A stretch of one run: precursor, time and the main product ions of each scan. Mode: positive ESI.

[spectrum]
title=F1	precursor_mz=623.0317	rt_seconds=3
'393.9672','140'
'413.9765','120'
'415.9686','145'
'455.9860','122'
'475.9948','165'
'477.9887','353'
'540.0065','871'
'541.0096','113'
'558.0164','289'
'623.0310','1000'

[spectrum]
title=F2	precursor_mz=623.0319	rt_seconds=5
'331.9535','111'
'393.9702','198'
'413.9760','128'
'415.9732','103'
'455.9877','148'
'475.9932','177'
'477.9900','323'
'540.0067','964'
'558.0148','331'
'623.0322','1000'

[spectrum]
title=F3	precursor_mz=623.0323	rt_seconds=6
'331.9514','73'
'393.9709','145'
'415.9714','93'
'455.9870','144'
'475.9943','163'
'477.9890','247'
'540.0062','808'
'541.0106','107'
'558.0175','272'
'623.0322','1000'

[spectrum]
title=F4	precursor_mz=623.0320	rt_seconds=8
'331.9534','125'
'393.9691','126'
'413.9785','128'
'415.9731','147'
'455.9857','166'
'475.9955','234'
'477.9889','313'
'540.0052','801'
'558.0187','308'
'623.0322','1000'

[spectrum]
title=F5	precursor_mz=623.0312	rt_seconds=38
'393.9722','201'
'413.9785','116'
'415.9720','113'
'455.9883','160'
'475.9920','199'
'477.9903','306'
'540.0059','749'
'541.0079','96'
'558.0150','239'
'623.0322','1000'

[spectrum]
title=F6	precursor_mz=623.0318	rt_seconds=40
'331.9528','106'
'393.9708','216'
'413.9747','137'
'455.9886','149'
'475.9934','229'
'477.9893','299'
'540.0058','941'
'541.0075','100'
'558.0137','268'
'623.0327','1000'

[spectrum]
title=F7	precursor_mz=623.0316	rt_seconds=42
'393.9690','160'
'413.9755','116'
'415.9738','101'
'455.9865','168'
'475.9946','193'
'477.9895','251'
'540.0056','790'
'541.0061','102'
'558.0155','279'
'623.0323','1000'

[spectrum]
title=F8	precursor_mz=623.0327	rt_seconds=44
'393.9709','223'
'413.9781','97'
'415.9724','129'
'455.9886','143'
'475.9916','208'
'477.9886','391'
'540.0056','830'
'541.0054','91'
'558.0167','284'
'623.0319','1000'

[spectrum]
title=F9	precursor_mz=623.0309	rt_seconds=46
'331.9537','89'
'393.9705','161'
'413.9745','99'
'415.9714','107'
'455.9864','191'
'475.9919','192'
'477.9883','332'
'540.0051','824'
'558.0170','287'
'623.0315','1000'

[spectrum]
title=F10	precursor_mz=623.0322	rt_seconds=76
'393.9697','156'
'413.9763','123'
'415.9697','119'
'455.9870','108'
'475.9919','166'
'477.9894','353'
'540.0053','822'
'541.0123','99'
'558.0135','312'
'623.0318','1000'

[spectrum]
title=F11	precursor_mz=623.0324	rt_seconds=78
'331.9533','112'
'393.9708','193'
'413.9770','119'
'415.9723','102'
'455.9866','139'
'475.9944','228'
'477.9896','377'
'540.0065','874'
'558.0161','333'
'623.0316','1000'

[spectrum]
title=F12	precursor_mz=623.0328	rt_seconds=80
'393.9693','165'
'413.9737','132'
'415.9722','118'
'455.9857','189'
'475.9912','190'
'477.9880','310'
'540.0056','894'
'541.0043','108'
'558.0165','248'
'623.0325','1000'

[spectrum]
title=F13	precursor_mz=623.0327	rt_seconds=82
'393.9697','236'
'413.9762','104'
'415.9720','109'
'455.9853','186'
'475.9927','212'
'477.9878','331'
'540.0063','1000'
'541.0081','117'
'558.0165','285'
'623.0307','942'

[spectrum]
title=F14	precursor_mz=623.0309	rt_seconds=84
'393.9686','162'
'413.9767','94'
'415.9719','104'
'455.9864','154'
'475.9946','175'
'477.9905','312'
'540.0062','839'
'541.0075','118'
'558.0156','323'
'623.0316','1000'

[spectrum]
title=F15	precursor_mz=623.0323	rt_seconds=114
'351.9607','73'
'393.9710','165'
'413.9749','108'
'415.9727','120'
'455.9853','124'
'475.9939','191'
'477.9881','274'
'540.0054','806'
'558.0162','237'
'623.0320','1000'

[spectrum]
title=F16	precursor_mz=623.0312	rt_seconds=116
'393.9707','203'
'413.9767','127'
'415.9745','112'
'455.9852','144'
'475.9956','160'
'477.9889','323'
'540.0061','853'
'541.0054','97'
'558.0160','273'
'623.0323','1000'

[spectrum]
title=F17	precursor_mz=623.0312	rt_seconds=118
'393.9697','149'
'413.9746','121'
'415.9731','123'
'455.9881','118'
'475.9935','162'
'477.9885','288'
'540.0057','917'
'541.0084','109'
'558.0154','218'
'623.0317','1000'

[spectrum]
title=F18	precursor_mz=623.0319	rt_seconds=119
'289.9439','95'
'393.9693','195'
'415.9715','105'
'455.9864','154'
'475.9926','216'
'477.9882','315'
'540.0043','808'
'541.0131','123'
'558.0154','252'
'623.0311','1000'

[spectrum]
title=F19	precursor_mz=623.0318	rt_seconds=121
'393.9717','192'
'413.9753','141'
'415.9706','94'
'455.9870','158'
'475.9917','195'
'477.9882','292'
'540.0069','832'
'541.0101','91'
'558.0167','284'
'623.0322','1000'

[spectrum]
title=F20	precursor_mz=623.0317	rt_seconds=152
'393.9702','152'
'413.9756','121'
'415.9745','111'
'455.9851','163'
'475.9918','212'
'477.9887','278'
'540.0068','842'
'541.0069','123'
'558.0149','303'
'623.0319','1000'

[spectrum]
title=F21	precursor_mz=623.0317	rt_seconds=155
'393.9700','168'
'413.9761','114'
'415.9733','102'
'455.9876','152'
'475.9914','146'
'477.9876','293'
'540.0046','784'
'541.0082','89'
'558.0165','243'
'623.0320','1000'

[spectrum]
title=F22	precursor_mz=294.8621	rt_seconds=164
'81.0705','208'
'102.0912','582'
'123.0793','195'
'123.1159','588'
'143.0929','208'
'145.0481','299'
'193.1399','303'
'202.1074','1000'
'216.1217','506'
'237.1092','267'

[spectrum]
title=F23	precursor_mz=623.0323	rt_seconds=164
'331.9527','107'
'393.9728','170'
'413.9757','98'
'415.9720','104'
'455.9855','132'
'475.9929','159'
'477.9915','264'
'540.0058','822'
'558.0163','303'
'623.0316','1000'

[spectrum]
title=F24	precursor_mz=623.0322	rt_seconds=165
'393.9712','184'
'413.9766','119'
'415.9730','91'
'455.9886','163'
'475.9916','224'
'477.9890','362'
'540.0060','932'
'541.0090','129'
'558.0167','312'
'623.0320','1000'

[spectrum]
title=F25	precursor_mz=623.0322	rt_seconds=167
'393.9698','163'
'413.9773','126'
'415.9687','79'
'455.9888','167'
'475.9949','142'
'477.9877','320'
'540.0063','801'
'541.0052','114'
'558.0153','245'
'623.0322','1000'

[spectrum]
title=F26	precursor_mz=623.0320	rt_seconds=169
'393.9713','187'
'413.9769','113'
'415.9713','94'
'455.9869','168'
'475.9928','213'
'477.9888','344'
'540.0051','808'
'541.0103','89'
'558.0170','290'
'623.0320','1000'

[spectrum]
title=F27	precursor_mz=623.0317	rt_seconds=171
'393.9707','200'
'413.9759','117'
'415.9726','92'
'455.9883','146'
'475.9943','127'
'477.9897','306'
'540.0058','856'
'541.0081','84'
'558.0162','270'
'623.0314','1000'

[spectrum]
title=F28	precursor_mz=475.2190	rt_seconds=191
'72.0788','114'
'123.0409','113'
'123.0784','104'
'156.0122','93'
'159.0908','367'
'187.0849','131'
'201.1018','313'
'247.1306','105'
'249.1097','1000'
'250.1125','166'

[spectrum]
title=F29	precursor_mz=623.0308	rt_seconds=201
'393.9695','199'
'413.9778','92'
'415.9736','101'
'455.9883','159'
'475.9931','180'
'477.9895','281'
'540.0051','719'
'541.0093','112'
'558.0159','287'
'623.0326','1000'

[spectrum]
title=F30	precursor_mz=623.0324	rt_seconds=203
'393.9702','227'
'413.9784','144'
'415.9702','102'
'455.9850','146'
'475.9937','137'
'477.9888','314'
'540.0054','845'
'541.0074','115'
'558.0176','257'
'623.0327','1000'

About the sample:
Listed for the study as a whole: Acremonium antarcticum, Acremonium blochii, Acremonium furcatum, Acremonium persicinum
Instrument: impact HD
Study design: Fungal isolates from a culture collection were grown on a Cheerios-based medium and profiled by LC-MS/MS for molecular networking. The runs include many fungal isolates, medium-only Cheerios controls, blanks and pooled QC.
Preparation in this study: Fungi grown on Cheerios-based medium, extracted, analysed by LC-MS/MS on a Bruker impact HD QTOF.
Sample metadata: medium: Cheerios-based medium; method: LC-MS/MS, Bruker impact HD
Dataset: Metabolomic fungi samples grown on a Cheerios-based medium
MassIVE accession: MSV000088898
